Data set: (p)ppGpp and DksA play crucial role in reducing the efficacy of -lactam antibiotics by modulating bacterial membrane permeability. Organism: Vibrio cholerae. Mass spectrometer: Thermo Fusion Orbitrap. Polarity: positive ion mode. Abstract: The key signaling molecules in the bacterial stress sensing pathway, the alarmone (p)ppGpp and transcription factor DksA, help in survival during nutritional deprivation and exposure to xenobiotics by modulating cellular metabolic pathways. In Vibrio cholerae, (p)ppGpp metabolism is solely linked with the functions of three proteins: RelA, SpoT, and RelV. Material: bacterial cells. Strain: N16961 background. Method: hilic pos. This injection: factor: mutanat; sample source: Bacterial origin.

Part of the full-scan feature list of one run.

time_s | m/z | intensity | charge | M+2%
1182 | 150.1125 | 1.4e4 | - | -
1182 | 416.3737 | 1.0e4 | - | -
1182 | 224.1070 | 6.6e3 | - | -
1182 | 412.3898 | 5.2e3 | - | -
1184 | 384.7723 | 8.0e3 | - | -
1184 | 235.1230 | 7.8e3 | - | -
1184 | 122.0965 | 5.8e3 | - | -
1184 | 139.0503 | 5.5e3 | - | -
1186 | 427.3784 | 1.5e4 | 1 | -
1186 | 569.3639 | 1.3e4 | - | -
1186 | 175.1572 | 1.3e4 | - | -
1186 | 447.3471 | 1.2e4 | - | -
1186 | 457.2717 | 9.8e3 | - | -
1186 | 269.0995 | 9.7e3 | - | -
1186 | 399.3472 | 7.9e3 | - | -
1186 | 156.1496 | 7.7e3 | - | -
1186 | 408.7230 | 6.1e3 | - | -
1186 | 243.1830 | 6.0e3 | - | -
1186 | 537.1916 | 5.9e3 | - | -
1188 | 353.2224 | 4.4e4 | 1 | -
1188 | 531.4079 | 4.1e4 | 1 | -
1188 | 462.3612 | 2.0e4 | - | -
1188 | 100.0758 | 1.4e4 | - | -
1188 | 444.4048 | 1.3e4 | - | -
1188 | 268.1041 | 5.5e3 | - | -
1189 | 170.1540 | 8.8e3 | - | -
1189 | 366.7307 | 6.1e3 | - | -
1189 | 308.7719 | 6.0e3 | - | -
1189 | 456.6316 | 4.7e3 | - | -
1191 | 181.1699 | 5.6e4 | 1 | -
1191 | 306.7744 | 1.0e4 | - | -
1191 | 111.0554 | 5.0e3 | - | -
1193 | 157.1336 | 1.0e4 | - | -
1193 | 483.2907 | 8.9e3 | - | -
1193 | 487.2190 | 4.6e3 | - | -
1195 | 664.4572 | 3.6e4 | - | -
1195 | 223.2169 | 1.7e4 | - | -
1195 | 209.2012 | 1.6e4 | - | -
1195 | 237.2325 | 1.6e4 | - | -
1195 | 169.0760 | 7.2e3 | - | -
1195 | 251.2482 | 5.2e3 | - | -
1196 | 721.5069 | 6.9e4 | 1 | 11
1196 | 195.1856 | 6.1e4 | 1 | -
1196 | 139.1230 | 2.6e4 | - | -
1196 | 167.1543 | 1.6e4 | - | -
1196 | 111.0918 | 9.4e3 | - | -
1196 | 386.6939 | 9.0e3 | - | -
1196 | 173.1285 | 7.2e3 | - | -
1196 | 276.2533 | 6.2e3 | - | -
1196 | 328.7356 | 5.3e3 | - | -
1198 | 202.1802 | 2.7e4 | 1 | -
1198 | 288.2898 | 2.7e4 | 1 | -
1198 | 178.8735 | 2.6e4 | - | -
1198 | 573.4661 | 2.3e4 | 1 | -
1198 | 324.7405 | 1.4e4 | - | -
1198 | 350.7643 | 7.8e3 | - | -
1198 | 380.7070 | 5.4e3 | - | -
1198 | 562.6274 | 4.9e3 | - | -
1198 | 588.6513 | 4.7e3 | - | -
1200 | 663.4538 | 7.8e4 | - | -
1200 | 515.4130 | 4.4e4 | 1 | -
1200 | 701.4097 | 2.8e4 | 1 | -
1200 | 153.1387 | 1.6e4 | - | -
1200 | 537.3951 | 1.1e4 | - | -
1200 | 560.4712 | 1.1e4 | - | -
1200 | 665.4605 | 8.9e3 | - | -
1200 | 611.1848 | 8.8e3 | - | -
1200 | 263.2490 | 6.5e3 | - | -
1200 | 212.1159 | 5.9e3 | - | -
1200 | 292.7927 | 5.1e3 | - | -
1202 | 274.2741 | 2.0e4 | - | -
1202 | 708.5117 | 9.1e3 | - | -
1204 | 320.7222 | 8.6e3 | - | -
1204 | 276.8316 | 6.6e3 | - | -
1204 | 252.8055 | 5.9e3 | - | -
1204 | 572.6772 | 5.0e3 | - | -
1205 | 538.1627 | 6.3e3 | - | -
1205 | 484.6530 | 5.7e3 | - | -
1205 | 146.1652 | 5.3e3 | - | -
1205 | 266.7532 | 4.9e3 | - | -
1205 | 433.2416 | 4.7e3 | - | -
1207 | 684.2031 | 2.9e4 | 1 | -
1207 | 310.7639 | 1.1e4 | - | -
1207 | 372.7462 | 7.0e3 | - | -
1207 | 450.7206 | 5.9e3 | - | -
1207 | 90.0551 | 5.8e3 | - | -
1207 | 658.5416 | 5.3e3 | - | -
1207 | 687.2016 | 4.9e3 | - | -
1209 | 600.5201 | 7.4e3 | - | -
1209 | 195.1225 | 6.9e3 | - | -
1209 | 426.6944 | 6.7e3 | - | -
1209 | 269.8137 | 5.1e3 | - | -
1209 | 629.5549 | 4.8e3 | - | -
1211 | 94.9297 | 3.7e4 | - | -
1211 | 318.7248 | 1.6e4 | - | -
1211 | 760.2197 | 1.3e4 | 1 | -
1211 | 163.1230 | 1.1e4 | - | -
1211 | 203.0855 | 7.6e3 | - | -
1211 | 368.7224 | 6.9e3 | - | -
1211 | 460.6265 | 6.8e3 | - | -
